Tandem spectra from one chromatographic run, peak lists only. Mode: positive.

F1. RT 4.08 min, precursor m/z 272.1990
> 109.099,1
> 145.049,2
> 156.084,1
> 158.193,2
> 159.066,30
> 160.072,3
> 162.051,3
> 168.076,3
> 169.077,2
> 172.077,13
> 173.082,3
> 175.065,4
> 183.091,1
> 184.075,21
> 185.080,8
> 186.090,5
> 187.093,3
> 188.073,1
> 197.086,1
> 198.093,3
> 199.096,1
> 199.213,1
> 200.068,3
> 201.106,2
> 202.071,2
> 210.099,1
> 212.109,4
> 214.104,1
> 228.097,1
> 270.185,33
> 272.200,100

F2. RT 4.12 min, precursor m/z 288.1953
> 81.070,3
> 105.043,3
> 110.883,4
> 116.050,2
> 143.083,3
> 146.059,4
> 147.068,3
> 158.060,9
> 159.069,40
> 160.072,9
> 162.057,10
> 170.082,3
> 172.077,10
> 173.081,3
> 174.059,6
> 175.062,21
> 176.071,6
> 183.070,9
> 184.077,18
> 185.066,4
> 186.087,13
> 187.095,5
> 188.070,8
> 198.091,19
> 199.086,6
> 201.076,4
> 214.119,3
> 225.103,3
> 240.131,3
> 242.155,4
> 255.135,3
> 269.176,3
> 270.186,9
> 272.179,3
> 286.181,30
> 288.193,100

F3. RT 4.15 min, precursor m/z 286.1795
> 116.050,6
> 131.064,6
> 145.042,10
> 146.058,14
> 147.068,9
> 158.059,32
> 159.069,71
> 160.072,12
> 161.076,7
> 162.053,29
> 162.129,6
> 167.068,10
> 170.087,9
> 172.074,21
> 174.054,14
> 175.062,10
> 176.068,7
> 177.070,6
> 183.062,11
> 184.076,57
> 185.084,26
> 186.085,12
> 188.067,14
> 196.077,9
> 198.093,59
> 199.097,10
> 200.087,8
> 202.093,7
> 212.109,26
> 214.124,7
> 224.100,6
> 226.127,16
> 240.144,14
> 241.145,8
> 270.185,9
> 286.179,100

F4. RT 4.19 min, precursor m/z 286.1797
> 103.053,4
> 106.064,4
> 130.066,7
> 132.043,5
> 143.068,5
> 156.076,11
> 158.058,13
> 159.068,51
> 160.073,20
> 162.056,52
> 172.075,35
> 173.082,4
> 175.060,18
> 176.068,15
> 183.064,14
> 184.076,62
> 185.082,17
> 186.085,15
> 196.081,5
> 197.079,7
> 198.090,61
> 199.098,18
> 200.072,13
> 201.076,10
> 202.085,18
> 210.092,6
> 212.106,7
> 214.116,9
> 226.117,4
> 240.143,6
> 240.230,5
> 241.132,5
> 254.171,4
> 268.166,6
> 270.186,8
> 286.179,100

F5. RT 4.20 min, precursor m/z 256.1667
> 129.065,17
> 130.066,12
> 132.043,13
> 145.049,10
> 146.061,35
> 154.067,11
> 157.088,9
> 158.048,16
> 159.069,40
> 160.082,9
> 168.080,10
> 169.085,10
> 172.076,56
> 173.076,20
> 175.057,35
> 176.076,14
> 177.042,9
> 183.072,12
> 184.072,33
> 185.076,44
> 186.054,100
> 187.060,19
> 188.071,19
> 201.079,20
> 212.109,10

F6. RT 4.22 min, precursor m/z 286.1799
> 121.040,3
> 134.021,3
> 144.041,6
> 145.049,4
> 146.058,11
> 154.062,3
> 156.085,9
> 158.059,14
> 159.068,58
> 160.070,6
> 162.054,27
> 164.058,3
> 171.059,3
> 172.076,22
> 173.080,5
> 175.059,13
> 176.069,9
> 177.067,3
> 182.098,3
> 183.065,25
> 184.076,44
> 185.081,22
> 187.090,4
> 188.072,4
> 197.083,11
> 198.091,59
> 199.095,13
> 202.088,6
> 206.090,3
> 212.107,10
> 226.123,12
> 238.124,3
> 240.136,6
> 244.172,3
> 256.164,3
> 286.183,100

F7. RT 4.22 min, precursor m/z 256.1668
> 91.053,11
> 130.059,12
> 142.048,17
> 146.062,65
> 147.068,17
> 159.067,47
> 160.074,7
> 162.056,9
> 168.075,11
> 172.076,26
> 173.075,10
> 174.061,11
> 175.064,100
> 176.034,11
> 184.076,42
> 185.087,17
> 186.057,52
> 187.060,9
> 188.070,54
> 189.080,9
> 198.102,7
> 199.104,12
> 214.119,8
> 224.081,11
> 228.097,12

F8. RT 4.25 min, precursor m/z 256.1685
> 128.053,7
> 130.066,8
> 132.051,29
> 134.058,8
> 146.058,96
> 147.065,21
> 159.068,93
> 160.074,9
> 172.074,68
> 173.076,14
> 174.071,11
> 175.064,100
> 178.802,20
> 184.075,64
> 185.082,31
> 186.059,48
> 188.072,31
> 198.089,15
> 200.075,14
> 202.088,14
> 213.112,9
> 214.109,9
> 222.044,11
> 254.148,11
> 256.170,58

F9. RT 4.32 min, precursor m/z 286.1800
> 130.063,4
> 142.056,3
> 144.045,4
> 145.058,4
> 146.062,8
> 156.081,4
> 158.059,20
> 159.067,64
> 160.072,11
> 162.055,22
> 168.075,4
> 170.059,3
> 172.076,30
> 173.084,5
> 174.054,4
> 175.062,11
> 176.072,6
> 183.067,8
> 184.075,39
> 185.080,13
> 186.077,18
> 188.071,8
> 196.073,4
> 197.081,5
> 198.091,51
> 199.088,7
> 200.093,3
> 202.084,5
> 212.109,9
> 226.123,4
> 240.136,4
> 242.151,3
> 268.173,5
> 270.190,3
> 284.197,10
> 286.180,100

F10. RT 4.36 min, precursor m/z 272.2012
> 130.063,1
> 146.058,1
> 158.058,2
> 159.068,36
> 160.070,4
> 162.056,1
> 168.080,2
> 170.062,1
> 172.075,18
> 173.082,4
> 175.062,2
> 183.069,1
> 184.076,23
> 185.081,12
> 186.089,6
> 187.092,1
> 188.075,1
> 198.091,3
> 199.096,1
> 214.120,1
> 228.132,1
> 270.186,38
> 272.201,100

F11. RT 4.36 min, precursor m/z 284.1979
> 102.046,4
> 116.057,4
> 130.061,7
> 132.043,7
> 145.055,7
> 146.059,9
> 156.075,12
> 158.059,32
> 159.069,72
> 160.073,27
> 162.057,19
> 171.071,11
> 172.074,31
> 174.049,12
> 175.062,27
> 176.067,10
> 183.065,36
> 184.076,90
> 185.081,16
> 186.055,34
> 188.067,20
> 196.076,11
> 197.086,7
> 198.091,100
> 199.097,20
> 200.093,7
> 202.087,8
> 210.091,9
> 212.108,16
> 226.123,19
> 227.135,6
> 228.145,5
> 240.135,24
> 244.172,6
> 268.170,6
> 284.201,28

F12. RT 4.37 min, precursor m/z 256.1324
> 104.052,3
> 118.059,3
> 120.046,2
> 127.131,2
> 130.063,5
> 146.062,7
> 147.065,5
> 154.056,3
> 158.064,2
> 159.060,3
> 160.058,2
> 162.056,5
> 168.075,2
> 169.068,2
> 170.064,2
> 172.082,2
> 174.047,6
> 175.061,15
> 176.071,2
> 183.900,2
> 184.065,2
> 186.053,100
> 187.061,5
> 188.067,3
> 189.071,2
> 192.071,2
> 200.069,9
> 202.089,2
> 209.056,2
> 212.069,3
> 226.089,2

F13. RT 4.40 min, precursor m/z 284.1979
> 116.050,7
> 120.046,5
> 124.038,4
> 130.064,9
> 143.074,5
> 145.049,7
> 146.059,15
> 147.068,4
> 156.077,12
> 158.060,26
> 159.067,72
> 160.069,9
> 162.052,16
> 170.092,5
> 172.074,28
> 174.055,12
> 175.061,24
> 176.073,9
> 182.083,7
> 183.065,54
> 184.074,89
> 185.081,24
> 188.070,9
> 197.073,8
> 198.091,100
> 199.101,8
> 200.071,7
> 201.076,5
> 202.085,9
> 210.090,12
> 212.107,15
> 214.125,4
> 226.123,9
> 240.139,12
> 268.166,7
> 284.198,20

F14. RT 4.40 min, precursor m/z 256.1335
> 129.057,6
> 130.066,8
> 145.063,10
> 146.060,21
> 147.058,9
> 156.075,10
> 158.056,7
> 174.052,23
> 175.063,54
> 176.009,8
> 186.053,100
> 187.051,7
> 198.089,10
> 200.072,9
> 201.079,8
> 202.081,7
> 214.072,7
> 235.169,8
> 236.990,9
> 240.131,6

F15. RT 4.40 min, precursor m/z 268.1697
> 130.067,1
> 158.059,2
> 159.066,36
> 160.073,4
> 167.075,2
> 168.078,14
> 170.064,2
> 172.074,23
> 173.079,4
> 183.063,2
> 184.075,100
> 185.082,42
> 186.088,13
> 198.091,9
> 199.091,1
> 200.107,1
> 210.089,2

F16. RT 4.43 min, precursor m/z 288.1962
> 120.044,2
> 130.065,3
> 144.045,3
> 145.053,2
> 146.058,3
> 154.067,1
> 156.080,2
> 158.059,10
> 159.068,64
> 160.071,7
> 162.055,17
> 163.058,2
> 170.069,2
> 171.069,1
> 172.075,14
> 173.083,3
> 174.059,2
> 175.061,8
> 176.068,5
> 183.067,7
> 184.074,24
> 185.082,8
> 186.088,15
> 187.090,3
> 198.091,26
> 199.096,8
> 200.102,2
> 202.082,1
> 212.104,5
> 214.119,4
> 226.125,2
> 240.136,4
> 242.153,2
> 270.183,2
> 286.180,34
> 288.196,100

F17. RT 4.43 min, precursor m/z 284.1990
> 116.050,2
> 118.064,4
> 130.065,6
> 144.048,3
> 145.050,9
> 146.057,11
> 156.081,7
> 158.059,19
> 159.067,46
> 160.074,10
> 162.054,14
> 163.056,2
> 170.064,2
> 171.068,3
> 172.075,20
> 173.082,5
> 174.053,10
> 175.062,9
> 176.070,8
> 183.067,24
> 184.076,65
> 185.083,16
> 186.064,16
> 188.071,10
> 196.071,5
> 197.085,3
> 198.091,100
> 199.098,15
> 200.076,4
> 202.089,4
> 212.106,13
> 226.122,10
> 240.139,12
> 254.155,4
> 268.166,11
> 284.202,11

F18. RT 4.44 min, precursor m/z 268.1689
> 134.058,1
> 156.075,3
> 158.058,2
> 159.067,42
> 160.076,2
> 162.056,1
> 166.065,2
> 168.079,9
> 172.075,20
> 173.082,4
> 175.088,1
> 176.065,1
> 183.100,1
> 183.797,1
> 184.076,100
> 185.083,36
> 186.086,9
> 196.076,1
> 198.090,8
> 199.097,6
> 200.107,3
> 210.093,1
> 212.102,2
> 213.112,2

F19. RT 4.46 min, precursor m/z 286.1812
> 120.046,2
> 130.067,3
> 131.071,2
> 144.044,5
> 145.053,3
> 146.060,4
> 147.066,3
> 156.077,4
> 158.060,18
> 159.067,86
> 160.073,9
> 162.055,23
> 168.084,4
> 170.061,3
> 171.067,3
> 172.075,29
> 173.080,6
> 174.058,5
> 175.062,12
> 176.067,8
> 183.067,13
> 184.075,48
> 185.081,12
> 186.086,19
> 187.089,3
> 188.072,4
> 198.090,58
> 199.096,11
> 202.088,5
> 212.105,9
> 214.119,3
> 226.122,7
> 240.141,8
> 268.168,5
> 270.183,6
> 286.180,100

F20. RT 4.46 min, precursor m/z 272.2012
> 130.060,1
> 158.061,1
> 159.067,32
> 160.072,5
> 168.079,2
> 172.076,16
> 173.079,6
> 175.065,2
> 177.042,1
> 184.075,17
> 185.081,9
> 186.088,3
> 187.090,1
> 188.069,1
> 198.091,2
> 199.098,1
> 200.099,1
> 270.185,31
> 272.201,100

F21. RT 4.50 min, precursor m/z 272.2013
> 120.040,1
> 130.067,1
> 131.074,1
> 145.051,1
> 146.060,1
> 147.069,1
> 158.058,2
> 159.068,40
> 160.071,4
> 161.073,1
> 167.069,1
> 168.080,3
> 172.076,21
> 173.081,4
> 174.082,1
> 175.063,7
> 176.071,1
> 183.065,1
> 184.075,25
> 185.081,12
> 186.088,5
> 187.093,1
> 188.071,2
> 189.075,1
> 198.088,2
> 199.094,1
> 270.185,30
> 272.201,100

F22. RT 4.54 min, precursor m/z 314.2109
> 130.066,13
> 132.029,7
> 144.041,10
> 146.061,7
> 147.060,9
> 158.060,35
> 159.067,65
> 160.083,8
> 162.053,12
> 172.076,28
> 173.083,13
> 173.993,7
> 174.055,13
> 176.068,7
> 183.063,5
> 184.072,28
> 185.081,9
> 188.069,13
> 196.075,10
> 197.095,5
> 198.103,9
> 200.104,9
> 210.091,31
> 213.100,8
> 214.128,6
> 216.116,6
> 221.930,9
> 226.128,8
> 230.110,7
> 238.164,12
> 258.178,7
> 280.166,6
> 281.298,7
> 296.203,15
> 312.219,8
> 314.211,100

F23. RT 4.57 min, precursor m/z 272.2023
> 130.063,1
> 145.051,1
> 158.058,1
> 159.068,32
> 160.072,4
> 168.078,1
> 169.082,1
> 172.075,18
> 173.080,4
> 175.062,1
> 184.075,12
> 185.081,8
> 186.089,3
> 187.090,1
> 198.090,1
> 270.186,19
> 272.202,100

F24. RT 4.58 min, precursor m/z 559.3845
> 160.066,4
> 220.016,6
> 270.183,33
> 271.188,10
> 272.200,100
> 272.888,3
> 273.207,38
> 274.184,5
> 286.183,3
> 287.187,4
> 288.194,99
> 288.710,3
> 289.201,21
> 290.205,6
> 307.194,4
> 349.145,3
> 396.823,5
> 557.420,4

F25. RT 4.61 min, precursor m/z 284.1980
> 116.057,11
> 130.066,9
> 132.050,9
> 146.061,14
> 159.071,100
> 162.056,35
> 170.064,12
> 172.077,20
> 173.077,8
> 174.052,20
> 175.062,61
> 178.069,6
> 184.080,6
> 185.077,25
> 186.061,41
> 187.056,8
> 188.071,21
> 190.080,11
> 198.091,11
> 200.075,17
> 201.079,9
> 202.081,20
> 214.137,9
> 227.125,10
> 242.150,9
> 256.174,8
> 260.199,8
> 268.156,11
> 270.183,26
> 275.078,10
> 284.197,42

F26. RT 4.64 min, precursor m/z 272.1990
> 129.065,2
> 132.102,2
> 145.065,2
> 147.060,2
> 158.070,3
> 159.067,30
> 160.070,6
> 167.208,2
> 170.056,2
> 172.075,15
> 173.075,2
> 174.061,3
> 175.059,5
> 176.068,3
> 177.042,3
> 183.068,2
> 184.074,16
> 185.080,19
> 186.086,11
> 187.092,5
> 188.064,6
> 198.089,5
> 199.100,3
> 200.068,2
> 202.056,2
> 214.126,2
> 215.108,2
> 225.189,2
> 228.135,4
> 256.113,3
> 258.178,2
> 270.187,21
> 272.200,100

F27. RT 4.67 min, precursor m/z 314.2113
> 128.046,3
> 130.066,3
> 144.049,2
> 146.061,7
> 158.058,18
> 159.067,75
> 160.072,10
> 162.054,7
> 171.073,2
> 172.076,53
> 173.079,5
> 174.057,8
> 175.063,19
> 176.068,7
> 183.070,6
> 184.074,44
> 185.081,4
> 186.088,5
> 188.069,9
> 196.077,4
> 197.080,2
> 198.092,13
> 200.102,4
> 202.082,9
> 210.091,4
> 212.106,6
> 214.118,3
> 216.098,6
> 226.123,3
> 230.117,6
> 244.129,3
> 286.172,5
> 296.200,12
> 297.198,4
> 312.204,5
> 314.211,100

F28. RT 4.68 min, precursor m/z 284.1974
> 117.055,6
> 130.059,4
> 132.043,9
> 146.059,32
> 147.071,11
> 158.056,5
> 159.069,32
> 160.074,8
> 166.139,5
> 168.075,4
> 172.073,3
> 173.087,6
> 174.061,9
> 175.061,100
> 176.062,4
> 177.077,5
> 183.075,4
> 184.075,27
> 185.083,11
> 186.057,45
> 187.060,9
> 188.071,16
> 189.079,5
> 196.076,5
> 198.089,8
> 201.082,3
> 211.107,4
> 230.113,8
> 240.131,4
> 241.110,3
> 254.148,4

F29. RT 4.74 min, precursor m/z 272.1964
> 104.052,6
> 130.066,5
> 133.100,6
> 137.115,4
> 147.071,7
> 159.066,36
> 160.073,5
> 172.075,28
> 173.078,5
> 175.056,15
> 176.076,4
> 177.059,5
> 184.076,26
> 185.080,16
> 186.058,6
> 187.051,4
> 188.070,14
> 194.793,5
> 199.059,4
> 200.068,6
> 202.083,5
> 229.978,4
> 256.164,4
> 270.187,20
> 272.197,100

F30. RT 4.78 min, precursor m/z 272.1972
> 95.043,8
> 146.056,6
> 158.064,7
> 159.070,26
> 160.082,6
> 168.083,5
> 172.075,14
> 175.065,41
> 176.059,15
> 183.063,6
> 184.075,11
> 185.082,7
> 186.088,7
> 188.073,8
> 198.093,8
> 200.104,6
> 202.083,6
> 216.175,6
> 216.907,11
> 270.189,36
> 272.199,100

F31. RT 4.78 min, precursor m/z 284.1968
> 86.975,5
> 117.075,4
> 120.039,7
> 133.053,7
> 144.091,4
> 146.057,8
> 147.067,6
> 158.059,5
> 159.068,25
> 162.048,6
> 168.089,6
> 172.075,14
> 174.055,24
> 175.062,83
> 184.078,24
> 185.085,27
> 186.055,100
> 187.060,14
> 188.070,39
> 189.070,6
> 196.076,5
> 198.102,8
> 199.059,7
> 200.069,19
> 201.079,10
> 202.095,10
> 203.090,8
> 212.053,7
> 213.112,5
> 214.115,6
> 215.089,6
> 216.100,6
> 227.077,6
> 228.097,5
> 243.153,7
> 284.200,54

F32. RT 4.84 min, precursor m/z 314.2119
> 133.049,5
> 144.038,3
> 146.057,3
> 156.078,3
> 158.060,17
> 159.066,56
> 160.070,11
> 161.078,2
> 162.053,9
> 172.075,46
> 173.077,10
> 174.056,6
> 175.063,16
> 176.072,8
> 183.066,7
> 184.072,18
> 185.082,5
> 186.087,11
> 188.073,7
> 189.078,2
> 196.076,8
> 198.090,18
> 199.099,3
> 200.102,3
> 202.090,7
> 210.092,4
> 211.100,3
> 212.107,7
> 216.097,5
> 224.111,3
> 226.119,2
> 254.148,2
> 296.200,13
> 297.206,3
> 312.229,9
> 314.211,100

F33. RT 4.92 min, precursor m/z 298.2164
> 129.065,4
> 130.066,2
> 146.064,2
> 158.058,6
> 159.065,40
> 160.082,6
> 162.048,3
> 168.083,3
> 169.085,3
> 172.075,13
> 173.092,4
> 174.086,6
> 184.074,28
> 185.083,20
> 186.089,7
> 188.064,2
> 198.096,6
> 202.083,3
> 206.841,3
> 210.082,3
> 211.098,2
> 226.128,3
> 228.135,3
> 235.081,3
> 296.199,12
> 298.216,100

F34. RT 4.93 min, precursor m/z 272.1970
> 116.050,7
> 130.066,12
> 150.051,12
> 158.060,5
> 159.067,36
> 160.066,7
> 172.075,23
> 175.058,9
> 176.068,7
> 183.063,16
> 184.076,40
> 185.080,27
> 186.089,20
> 188.064,6
> 198.092,21
> 199.095,9
> 200.104,11
> 213.122,13
> 243.153,10
> 270.184,43
> 270.310,12
> 272.198,100

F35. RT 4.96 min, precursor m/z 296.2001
> 81.070,8
> 156.075,8
> 158.060,7
> 159.070,38
> 160.071,13
> 168.079,8
> 170.056,12
> 172.075,30
> 173.081,9
> 177.033,8
> 182.098,8
> 183.056,7
> 184.072,100
> 185.085,72
> 186.084,9
> 187.095,9
> 197.086,7
> 198.091,15
> 199.095,8
> 210.090,9
> 211.104,12
> 221.038,5
> 227.001,7
> 228.126,5
> 269.117,5
> 296.202,49

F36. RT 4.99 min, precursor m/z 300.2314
> 130.061,1
> 145.057,1
> 146.064,1
> 158.057,1
> 159.067,21
> 160.073,2
> 168.077,4
> 170.056,1
> 171.881,1
> 172.075,13
> 173.080,7
> 175.063,1
> 177.042,1
> 184.075,23
> 185.085,10
> 186.089,7
> 187.095,1
> 190.978,1
> 195.104,1
> 197.928,1
> 198.092,3
> 199.096,2
> 211.098,1
> 212.106,2
> 213.020,1
> 214.115,1
> 215.125,1
> 226.124,1
> 241.100,1
> 242.156,1
> 298.215,49
> 300.231,100

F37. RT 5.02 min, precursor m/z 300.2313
> 120.025,1
> 130.036,1
> 144.046,1
> 145.049,1
> 147.075,1
> 154.075,1
> 159.067,26
> 160.070,1
> 161.075,1
> 168.078,2
> 169.077,1
> 170.067,1
> 172.078,10
> 173.082,6
> 178.061,1
> 184.074,17
> 185.083,11
> 186.090,8
> 187.095,1
> 189.071,1
> 198.090,1
> 199.096,1
> 200.068,1
> 201.115,1
> 212.109,1
> 216.785,1
> 228.136,1
> 229.100,1
> 238.121,1
> 240.131,1
> 256.216,1
> 268.229,1
> 284.153,1
> 297.895,1
> 298.217,39
> 300.231,100

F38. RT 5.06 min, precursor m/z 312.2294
> 118.078,3
> 129.050,4
> 130.059,3
> 133.055,3
> 135.115,4
> 144.084,3
> 146.058,7
> 147.070,3
> 148.063,3
> 158.057,4
> 159.067,61
> 160.073,8
> 162.056,6
> 172.075,19
> 173.080,9
> 174.057,7
> 175.062,47
> 176.102,3
> 184.068,6
> 186.057,10
> 187.099,3
> 188.072,16
> 198.089,8
> 199.075,3
> 200.105,5
> 202.093,3
> 213.122,3
> 214.121,5
> 217.095,3
> 228.118,4
> 230.123,4
> 240.062,3
> 255.064,4
> 256.961,4
> 310.220,7
> 312.231,100

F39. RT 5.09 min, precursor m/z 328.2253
> 144.084,8
> 158.065,11
> 159.068,45
> 160.074,10
> 162.052,10
> 169.093,9
> 171.138,7
> 172.073,79
> 173.045,8
> 174.065,9
> 175.057,7
> 183.072,7
> 184.079,14
> 185.087,10
> 188.064,12
> 190.036,6
> 197.149,10
> 198.089,15
> 199.089,6
> 202.089,6
> 204.082,9
> 207.098,7
> 212.099,9
> 226.137,7
> 239.233,7
> 240.131,6
> 244.138,8
> 283.183,6
> 301.202,10
> 310.221,16
> 311.218,7
> 312.220,8
> 326.248,100
> 326.351,4

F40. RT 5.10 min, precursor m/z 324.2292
> 127.045,17
> 134.095,13
> 146.022,10
> 159.069,24
> 160.074,35
> 168.075,12
> 172.070,14
> 173.087,31
> 174.069,14
> 183.063,17
> 184.075,55
> 185.083,14
> 186.094,10
> 190.036,13
> 198.094,30
> 199.096,28
> 202.129,11
> 220.031,11
> 289.135,11
> 324.230,100

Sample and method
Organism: Pseudomonas aeruginosa
Instrument: microTOF LC
This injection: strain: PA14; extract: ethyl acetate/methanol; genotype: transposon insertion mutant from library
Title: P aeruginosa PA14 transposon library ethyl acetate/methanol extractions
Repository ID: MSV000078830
